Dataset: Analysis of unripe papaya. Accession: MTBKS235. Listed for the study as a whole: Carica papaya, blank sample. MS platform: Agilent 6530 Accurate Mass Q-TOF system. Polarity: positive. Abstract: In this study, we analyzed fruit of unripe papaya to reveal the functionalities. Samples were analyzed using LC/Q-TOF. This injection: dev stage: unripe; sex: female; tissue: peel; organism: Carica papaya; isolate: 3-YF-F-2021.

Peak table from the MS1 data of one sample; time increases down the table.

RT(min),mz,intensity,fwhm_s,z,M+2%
7.10,249.993,1.9e3,2,-,-
7.10,172.970,1.5e3,4,-,-
7.11,100.939,1.3e3,2,-,-
7.13,159.968,1.3e3,6,-,-
7.17,70.958,1.5e3,49,-,-
7.18,172.974,1.3e3,3,-,-
7.18,100.936,1.2e3,1,-,-
7.18,140.955,2.1e3,10,-,-
7.20,149.042,1.6e3,3,-,-
7.21,186.959,1.5e3,4,-,-
7.21,139.967,1.8e3,12,-,-
7.23,154.970,1.3e3,1,-,-
7.24,249.998,1.7e3,2,-,-
7.26,98.979,1.8e3,9,-,-
7.28,186.959,1.4e3,2,-,-
7.29,112.958,1.9e3,9,-,-
7.31,140.954,2.1e3,2,-,-
7.31,175.016,1.3e3,18,-,-
7.34,100.933,1.3e3,4,-,-
7.35,156.970,1.3e3,5,-,-
7.35,139.966,1.3e3,3,-,-
7.37,249.996,2.8e3,25,-,-
7.37,140.956,2.1e3,5,-,-
7.37,176.028,1.3e3,4,-,-
7.37,159.969,1.4e3,18,-,-
7.38,112.956,1.5e3,3,-,-
7.38,172.973,1.3e3,3,-,-
7.40,98.977,1.6e3,9,-,-
7.40,116.978,1.2e3,5,-,-
7.41,959.964,2.0e3,5,-,-
7.41,139.965,1.7e3,11,-,-
7.42,182.983,2.9e3,9,-,-
7.42,100.935,1.2e3,2,-,-
7.44,124.963,1.2e3,4,-,-
7.46,172.969,1.4e3,5,-,-
7.46,116.053,1.2e3,7,-,-
7.48,140.955,2.1e3,13,-,-
7.49,100.933,1.2e3,3,-,-
7.49,122.053,2.6e3,20,-,-
7.50,143.959,1.7e3,12,-,-
7.50,172.973,1.3e3,4,-,-
7.51,186.961,1.6e3,18,-,-
7.52,172.972,1.5e3,13,-,-
7.52,98.977,1.4e3,4,-,-
7.55,142.961,1.8e3,2,-,-
7.55,100.933,1.4e3,3,-,-
7.56,176.028,1.2e3,1,-,-
7.57,182.982,2.6e3,3,-,-
7.57,98.982,1.4e3,4,-,-
7.57,100.936,1.3e3,4,-,-
7.59,172.975,1.5e3,3,-,-
7.62,143.961,1.3e3,6,-,-
7.63,139.966,1.7e3,10,-,-
7.63,98.978,1.3e3,2,-,-
7.65,140.955,1.9e3,4,-,-
7.66,159.968,1.4e3,23,-,-
7.66,112.957,1.7e3,23,-,-
7.66,100.936,1.4e3,1,-,-
7.67,134.060,1.7e3,12,-,-
7.69,156.969,1.3e3,3,-,-
7.70,116.053,1.2e3,14,-,-
7.71,140.955,2.2e3,8,-,-
7.72,249.994,2.0e3,14,-,-
7.72,89.940,1.2e3,56,-,-
7.73,176.027,1.4e3,4,-,-
7.73,100.934,1.2e3,3,-,-
7.76,149.045,2.7e3,8,-,-
7.76,182.980,2.5e3,2,-,-
7.76,143.959,1.3e3,13,-,-
7.76,116.980,1.3e3,4,-,-
7.79,186.959,1.7e3,6,-,-
7.79,156.972,1.4e3,19,-,-
7.79,175.016,1.3e3,21,-,-
7.79,98.978,1.5e3,7,-,-
7.81,191.954,1.5e3,31,-,-
7.82,142.962,2.0e3,54,-,-
7.85,186.964,1.5e3,3,-,-
7.86,249.996,1.9e3,12,-,-
7.86,116.978,1.5e3,3,-,-
7.86,129.970,1.2e3,4,-,-
7.87,131.932,1.4e3,3,-,-
7.90,172.974,1.5e3,2,-,-
7.91,98.974,1.4e3,2,-,-
7.91,114.982,1.8e3,15,-,-
7.92,191.955,1.4e3,20,-,-
7.93,99.968,1.4e3,65,-,-
7.93,102.013,1.2e3,12,-,-
7.95,143.033,1.2e3,11,-,-
7.96,154.967,1.2e3,17,-,-
7.97,112.958,1.6e3,13,-,-
7.99,200.000,2.1e3,44,-,-
7.99,249.997,2.1e3,3,-,-
8.01,140.955,2.2e3,12,-,-
8.03,139.967,1.6e3,6,-,-
8.04,186.960,1.7e3,15,-,-
8.05,156.969,1.4e3,4,-,-
8.06,140.956,2.0e3,2,-,-
8.07,154.966,1.2e3,6,-,-
8.07,112.956,1.6e3,2,-,-
8.08,176.026,1.3e3,16,-,-
